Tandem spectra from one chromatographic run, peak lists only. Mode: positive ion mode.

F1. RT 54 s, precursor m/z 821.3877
-----
437.1930 999
407.1821 974
821.3881 553
453.1665 127
479.2401 28
621.1734 23
435.1692 22
159.1383 21
423.1522 18
617.1920 17
804.5692 15
818.9758 12
361.1829 10
-----

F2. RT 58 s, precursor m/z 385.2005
-----
133.0642 999
251.1288 477
385.2029 173
235.1330 71
367.1900 69
265.1497 68
151.0715 40
130.0516 25
367.2131 23
119.0842 19
367.3159 18
367.2038 17
105.0754 17
135.0777 16
129.0679 16
83.0532 15
241.0917 15
367.2550 14
339.1927 13
59.0658 13
307.1984 12
171.1143 12
130.0586 12
102.0914 12
217.1287 10
-----

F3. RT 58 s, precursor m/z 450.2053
-----
433.1764 999
119.0860 417
450.2062 272
397.3111 145
135.0798 69
415.3215 52
432.3486 30
117.0729 26
409.1827 20
433.2633 19
107.0844 15
299.1024 13
433.3364 13
379.3043 12
350.2120 11
433.2179 11
394.0902 10
-----

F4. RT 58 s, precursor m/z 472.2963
-----
455.2632 999
88.1132 286
133.0613 164
303.1540 120
391.3565 108
412.1109 96
455.3503 92
251.1273 83
171.1055 72
437.2361 64
88.0744 61
427.2147 54
159.1137 50
74.0974 47
419.3413 45
229.1473 40
455.3298 37
419.3644 36
383.3330 34
363.2022 33
343.1567 32
321.1661 31
295.2290 30
455.2231 28
239.1583 27
437.2195 27
227.1380 26
390.3437 26
95.0485 26
183.1116 24
173.0993 23
67.0628 22
113.0609 19
437.3196 18
153.0962 16
329.2037 16
-----

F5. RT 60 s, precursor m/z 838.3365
-----
638.1564 999
838.3339 947
594.1682 116
521.1367 63
656.1600 51
616.1730 37
454.1707 30
453.1697 29
424.1625 27
656.1882 18
617.1712 16
423.1531 15
496.2207 11
-----

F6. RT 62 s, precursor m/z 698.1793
-----
638.1588 999
698.1820 468
594.1701 178
521.1384 111
656.1697 78
498.1522 20
579.1434 15
550.1780 12
-----

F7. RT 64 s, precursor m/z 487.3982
-----
470.2789 999
281.2456 864
434.3768 532
416.3628 451
487.4020 443
452.3788 396
469.3286 281
434.3592 264
245.2302 233
171.1371 220
247.1539 183
470.3897 183
263.1647 168
88.1108 164
59.0660 145
443.3463 136
299.2584 134
317.2712 115
470.2353 112
442.2267 109
59.0703 96
133.0997 88
119.0849 85
153.1304 80
89.1196 79
416.3793 79
224.1423 78
398.3624 78
392.3370 77
219.1184 77
336.1840 71
156.1440 65
135.0768 60
69.0712 54
181.1584 52
392.3510 51
-----

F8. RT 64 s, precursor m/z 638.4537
-----
638.4558 999
603.4227 68
629.9448 50
387.3285 48
133.0895 46
621.4366 36
578.3807 36
343.1556 33
621.3091 32
59.0548 29
159.1355 27
235.1471 26
224.1265 25
630.4278 21
147.1039 21
173.1486 19
163.0751 16
594.1741 15
205.1437 15
191.1237 15
217.1790 14
270.7181 14
360.1795 12
89.0604 12
184.0718 11
326.2486 11
437.1885 11
594.1967 10
115.1128 10
429.3424 9
101.1044 9
305.2138 7
129.0903 7
279.1853 7
177.1119 7
249.1594 7
-----

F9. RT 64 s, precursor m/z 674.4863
-----
614.1804 999
674.4868 183
616.1754 180
555.1678 27
615.1812 12
-----

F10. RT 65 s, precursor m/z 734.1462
-----
616.1747 999
638.1580 488
734.1441 415
674.2320 204
594.1668 85
521.1357 43
656.1704 40
617.1752 32
557.1657 18
614.1756 16
674.1033 11
-----

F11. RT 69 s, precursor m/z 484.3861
-----
484.3832 999
467.3671 952
449.3604 368
431.3536 329
413.3437 187
403.3590 183
88.1137 143
421.3692 102
327.1997 88
133.0852 84
389.3373 56
89.0604 53
161.1296 41
349.2740 40
301.2546 40
397.2092 39
317.2526 38
229.2218 37
407.3540 37
177.1130 34
395.3343 34
333.2754 33
279.2339 32
88.0777 30
263.1270 28
423.3275 28
100.1138 26
287.2734 26
263.2351 23
245.2269 23
269.1740 22
389.3574 22
291.2299 21
371.3314 21
175.1478 20
343.2664 20
-----

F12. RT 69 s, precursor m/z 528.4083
-----
528.4006 999
511.3895 334
493.3882 180
475.3791 96
519.8757 94
387.2837 83
339.2858 50
457.3708 44
371.2354 35
133.0871 33
351.2624 31
177.1145 26
89.0609 25
520.3799 24
511.3145 24
429.3622 24
385.2671 22
191.1276 21
439.3560 20
345.2776 20
349.3156 19
159.1376 19
415.3580 19
423.3329 18
261.2055 18
249.1752 17
217.1779 17
229.2144 16
297.2358 16
59.0515 15
203.1595 15
279.2381 15
88.1127 14
526.7293 14
221.1400 14
59.0631 13
-----

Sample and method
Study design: Postmortem serum from infants who died of Sudden Infant Death Syndrome was compared with control infants by lipidomics. Pooled plasma, experiment pool and lipid standard runs serve as quality and reference samples.
Method: positive mode
Run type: pooled QC
Title: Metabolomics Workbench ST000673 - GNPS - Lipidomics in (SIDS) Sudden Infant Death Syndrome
